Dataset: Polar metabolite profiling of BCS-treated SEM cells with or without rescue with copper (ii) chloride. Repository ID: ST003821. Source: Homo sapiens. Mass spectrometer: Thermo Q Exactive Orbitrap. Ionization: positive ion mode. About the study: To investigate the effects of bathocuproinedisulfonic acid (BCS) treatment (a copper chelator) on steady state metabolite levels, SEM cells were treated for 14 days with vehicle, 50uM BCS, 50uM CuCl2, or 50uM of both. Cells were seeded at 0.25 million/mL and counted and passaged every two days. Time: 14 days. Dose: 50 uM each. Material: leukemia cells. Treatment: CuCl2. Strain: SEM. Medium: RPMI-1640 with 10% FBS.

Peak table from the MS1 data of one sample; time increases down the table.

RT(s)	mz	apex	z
108	87.839	3.0e5	-
108	584.523	2.8e5	-
108	415.272	2.3e5	-
109	462.966	8.3e5	-
109	501.342	6.7e5	-
109	742.534	6.2e5	-
109	92.508	6.1e5	-
109	740.518	5.9e5	-
109	520.508	5.8e5	-
109	441.320	4.7e5	-
109	702.536	4.6e5	-
109	89.953	4.6e5	-
109	449.148	4.5e5	-
109	190.050	4.5e5	-
109	878.564	4.4e5	1
109	639.571	4.3e5	-
109	738.538	3.5e5	-
109	818.564	3.5e5	-
109	692.291	3.3e5	-
109	85.394	3.1e5	-
109	121.028	2.7e5	-
109	502.244	2.7e5	-
111	780.582	8.1e5	1
111	87.175	8.1e5	-
111	864.633	7.0e5	-
111	716.518	6.9e5	-
111	92.732	6.5e5	-
111	820.579	6.0e5	-
111	438.971	6.0e5	-
111	778.531	5.7e5	1
111	90.177	5.7e5	-
111	764.551	5.7e5	-
111	758.214	5.3e5	1
111	86.951	5.2e5	-
111	90.290	4.3e5	-
111	92.844	4.2e5	-
111	568.215	3.8e5	-
111	818.635	3.8e5	-
111	92.956	3.2e5	-
112	87.397	8.2e5	-
112	336.325	8.1e5	-
112	352.320	7.7e5	-
112	84.731	4.5e5	-
112	82.955	4.1e5	-
112	82.951	4.1e5	-
112	640.583	4.0e5	-
112	728.518	3.7e5	-
112	89.729	2.9e5	-
113	125.000	5.9e5	-
113	664.524	5.2e5	-
113	84.618	5.1e5	-
113	822.594	4.6e5	1
113	78.503	3.1e5	-
113	79.840	2.7e5	-
113	90.513	2.2e5	-
115	678.464	8.1e5	-
115	754.529	7.5e5	1
115	730.569	7.3e5	-
115	293.211	6.9e5	-
115	742.570	6.2e5	-
115	415.210	5.9e5	-
115	556.300	5.3e5	-
115	281.174	5.2e5	-
115	291.195	5.1e5	-
115	221.117	5.1e5	-
115	237.112	4.8e5	-
115	369.350	4.3e5	-
115	305.247	4.0e5	-
115	297.241	3.9e5	-
115	275.200	3.7e5	-
115	84.283	3.0e5	-
115	87.846	2.7e5	-
116	650.436	7.7e5	-
116	549.978	7.5e5	-
116	78.174	7.4e5	-
116	554.284	7.3e5	-
116	284.221	7.1e5	-
116	802.623	6.8e5	-
116	295.226	6.7e5	-
116	293.195	6.3e5	-
116	295.189	6.0e5	-
116	306.125	5.7e5	-
116	824.610	5.7e5	-
116	337.237	5.2e5	-
116	824.645	5.1e5	-
116	323.221	4.4e5	-
116	237.185	4.2e5	-
116	279.231	4.1e5	-
116	235.169	3.7e5	-
116	432.236	3.6e5	-
116	223.169	2.9e5	-
116	353.231	2.6e5	-
118	333.205	8.1e5	-
118	384.294	8.0e5	-
118	305.210	7.6e5	-
118	218.138	7.2e5	-
118	233.153	6.7e5	-
118	289.216	6.6e5	-
118	387.192	6.3e5	-
118	842.653	6.2e5	1
118	249.185	6.1e5	-
118	307.226	5.2e5	-
118	255.122	4.6e5	-
118	349.200	4.6e5	-
118	258.148	4.6e5	-
118	293.174	4.3e5	-
118	776.637	3.8e5	-
118	309.205	3.7e5	-
118	199.169	3.7e5	-
118	269.211	3.7e5	-
118	78.285	3.5e5	-
118	279.180	3.3e5	-
118	211.133	3.1e5	-
118	402.189	2.8e5	-
118	280.162	2.7e5	-
118	239.164	2.5e5	-
119	247.169	7.6e5	-
119	117.091	7.0e5	-
119	550.351	6.9e5	-
119	255.159	6.8e5	-
119	689.552	6.7e5	-
119	501.114	6.0e5	-
119	278.094	5.4e5	-
119	219.174	5.1e5	-
119	277.215	5.0e5	-
119	233.174	4.8e5	-
119	321.205	4.8e5	-
119	272.186	4.3e5	-
119	811.663	4.1e5	-
119	297.134	3.9e5	-
119	307.189	3.8e5	-
119	251.200	3.6e5	-
119	251.164	3.5e5	-
119	139.112	3.4e5	-
119	213.148	2.4e5	-
119	197.153	2.4e5	-
121	209.154	7.9e5	-
121	123.080	7.1e5	-
121	101.060	6.8e5	-
121	731.601	6.4e5	-
121	211.169	6.4e5	-
121	303.195	5.9e5	-
121	175.148	4.5e5	-
121	487.098	4.5e5	-
121	225.148	4.4e5	-
121	368.241	4.4e5	-
121	345.205	4.1e5	-
121	326.253	4.0e5	-
121	285.184	3.9e5	-
121	351.215	3.9e5	-
121	329.137	3.8e5	-
121	269.138	3.8e5	-
121	195.138	3.8e5	-
121	221.138	3.7e5	-
121	235.154	3.6e5	-
121	319.189	3.6e5	-
121	347.184	3.2e5	-
121	570.231	3.0e5	-
121	191.128	3.0e5	-
121	287.164	2.9e5	-
121	648.625	2.6e5	-
121	466.328	2.6e5	-
121	328.109	2.6e5	-
121	221.153	2.3e5	-
122	214.180	6.7e5	-
122	193.159	6.1e5	-
122	286.248	5.7e5	-
122	330.336	5.6e5	-
122	277.179	5.4e5	-
122	352.247	5.3e5	-
122	302.211	5.0e5	-
122	482.323	5.0e5	-
122	181.122	4.6e5	-
122	256.154	4.0e5	-
122	173.081	3.3e5	-
122	144.138	3.3e5	-
122	329.174	3.2e5	-
122	285.221	3.1e5	-
122	681.476	3.0e5	-
122	151.112	2.9e5	-
122	172.152	2.7e5	-
122	271.206	2.6e5	-
124	352.131	8.1e5	-
124	207.159	7.3e5	-
124	114.037	6.5e5	-
124	814.682	6.2e5	1
124	153.091	5.7e5	-
124	588.242	5.1e5	-
124	113.060	4.4e5	-
124	574.262	3.9e5	-
124	191.143	3.7e5	-
124	179.107	3.6e5	-
124	508.375	3.3e5	-
124	321.018	3.2e5	-
124	137.096	3.0e5	-
124	234.133	2.9e5	-
124	171.102	2.8e5	-
124	506.256	2.3e5	-
124	183.138	2.0e5	-
125	228.123	7.4e5	-
125	169.086	6.4e5	-
125	608.388	6.4e5	-
125	331.153	6.2e5	-
125	219.101	5.8e5	-
125	295.210	5.2e5	-
125	241.170	4.9e5	-
125	259.169	3.9e5	-
125	107.070	3.0e5	-
125	497.180	2.5e5	-
127	564.356	7.9e5	-
127	473.082	6.6e5	-
127	510.391	5.9e5	-
127	220.133	5.5e5	-
127	380.166	5.0e5	-
127	318.205	4.0e5	-
127	139.075	3.5e5	-
127	433.195	3.4e5	-
127	312.114	3.1e5	-
127	207.138	3.0e5	-
127	519.201	2.5e5	-
128	275.164	6.3e5	-
128	230.117	3.9e5	-
128	482.359	3.4e5	-
128	165.091	3.3e5	-
128	348.273	3.2e5	-
128	189.091	3.1e5	-
128	537.212	2.9e5	-
130	149.117	6.0e5	-
130	309.126	5.7e5	-
130	155.107	3.7e5	-
130	163.148	3.4e5	-
130	208.169	3.3e5	-
130	373.127	3.2e5	-
130	227.164	2.3e5	-
131	302.243	7.0e5	-
131	395.994	6.5e5	-
131	183.101	6.0e5	-
131	359.148	5.6e5	-
131	413.020	5.5e5	-
131	590.258	5.5e5	1
131	180.175	5.0e5	-
131	266.173	3.3e5	-
131	181.159	2.9e5	-
131	445.176	1.6e5	-
133	126.055	5.8e5	-
133	207.149	5.4e5	-
133	184.052	5.0e5	-
133	179.091	4.6e5	-
133	158.081	3.7e5	-
133	346.156	3.5e5	-
133	238.044	3.3e5	-
133	247.088	3.1e5	-
133	391.138	3.1e5	-
133	141.091	2.6e5	-
133	179.070	2.6e5	-
133	150.091	2.2e5	-
133	221.165	2.2e5	-
133	414.298	1.9e5	-
134	517.120	7.9e5	1
134	299.075	7.6e5	-
134	341.137	6.1e5	-
134	343.294	5.4e5	-
134	274.274	5.2e5	-
134	210.170	4.7e5	-
134	371.226	3.8e5	-
134	223.154	3.8e5	-
134	123.100	3.3e5	-
134	595.213	2.4e5	-
134	499.098	2.3e5	-
134	161.060	1.9e5	-
134	461.206	1.8e5	-
134	300.289	1.7e5	-
136	271.096	8.4e5	1
136	206.092	8.3e5	-
136	257.065	6.9e5	-
136	152.128	6.6e5	-
136	208.133	5.3e5	-
136	73.065	4.5e5	-
136	178.159	3.2e5	-
136	147.092	3.1e5	-
136	208.112	2.8e5	-
136	329.101	2.6e5	-
136	136.076	2.1e5	-
136	158.096	1.9e5	-
136	253.154	1.8e5	-
136	362.253	1.5e5	-
136	140.107	1.4e5	-
136	187.096	1.4e5	-
137	534.233	7.9e5	-
137	516.008	6.7e5	-
137	319.117	6.1e5	-
137	230.175	5.9e5	-
137	481.184	5.1e5	-
137	165.112	4.0e5	-
137	131.049	3.4e5	-
137	152.107	2.4e5	-
137	213.123	2.3e5	-
137	193.134	2.2e5	-
137	151.039	1.9e5	-
137	515.190	1.8e5	-
137	343.116	1.6e5	-
137	154.123	1.6e5	-
137	107.070	1.3e5	-
137	301.106	1.2e5	-
139	251.175	8.2e5	-
139	313.967	7.5e5	-
139	184.060	5.5e5	-
139	179.128	5.1e5	-
139	219.057	4.9e5	-
139	451.061	4.7e5	-
139	156.138	3.4e5	-
139	485.082	3.1e5	-
139	280.100	3.1e5	-
139	400.242	2.9e5	-
139	156.081	2.8e5	-
139	345.132	2.7e5	-
139	142.123	2.6e5	-
139	224.092	2.6e5	-
139	158.117	2.3e5	-
139	126.091	2.2e5	-
139	295.164	2.1e5	-
139	209.138	1.9e5	-
139	135.117	1.7e5	-
139	213.112	1.2e5	-
140	336.064	8.4e5	-
140	245.138	8.2e5	-
140	367.004	6.8e5	-
140	167.107	6.8e5	-
140	149.071	6.7e5	-
140	151.087	6.0e5	-
140	227.128	4.8e5	-
140	194.118	4.8e5	-
140	196.097	4.7e5	-
140	216.159	4.6e5	-
140	227.988	3.8e5	-
140	185.117	3.6e5	-
140	124.087	3.4e5	-
140	128.071	3.4e5	-
140	227.102	3.4e5	-
140	128.107	3.3e5	-
140	503.105	3.0e5	-
140	186.112	2.8e5	-
140	258.170	2.5e5	-
140	216.123	2.2e5	-
140	156.102	2.2e5	-
140	153.102	2.2e5	-
140	177.055	2.1e5	-
140	200.128	2.0e5	-
140	125.107	2.0e5	-
140	285.112	1.9e5	-
140	143.107	1.9e5	-
140	384.237	1.8e5	-
140	171.102	1.7e5	-
140	125.096	1.7e5	-
140	149.096	1.7e5	-
140	168.102	1.5e5	-
140	123.092	1.5e5	-
140	181.086	1.5e5	-
140	199.097	1.4e5	-
142	133.086	6.6e5	-
142	535.022	3.6e5	-
142	309.060	2.6e5	-
142	142.086	2.5e5	-
142	437.046	2.3e5	-
142	184.133	2.0e5	-
143	177.112	5.0e5	-
143	129.102	2.8e5	-
143	160.133	2.5e5	-
143	189.196	2.2e5	-
143	174.112	1.8e5	-
143	91.054	1.4e5	-
143	228.123	1.2e5	-
143	174.205	1.0e5	-
145	152.047	3.8e5	-
145	290.094	1.4e5	-
145	205.191	1.4e5	-
145	219.174	1.1e5	-
145	330.008	8.1e4	-
146	250.051	1.8e5	-
146	132.102	1.4e5	-
146	130.123	1.3e5	-
146	233.175	1.0e5	-
146	838.554	9.8e4	-
148	234.077	7.4e5	-
148	103.131	1.3e5	-
148	173.081	9.9e4	-
148	201.076	9.3e4	-
148	261.242	8.2e4	-
149	139.123	2.6e5	-
149	206.139	8.2e4	-
151	197.081	5.3e5	-
151	121.076	3.0e5	-
152	141.066	2.9e5	-
152	218.081	1.6e5	-
152	276.195	1.4e5	-
152	272.186	9.8e4	-
152	532.011	8.5e4	-
152	146.118	7.8e4	-
154	214.107	1.8e5	-
154	205.097	1.0e5	-
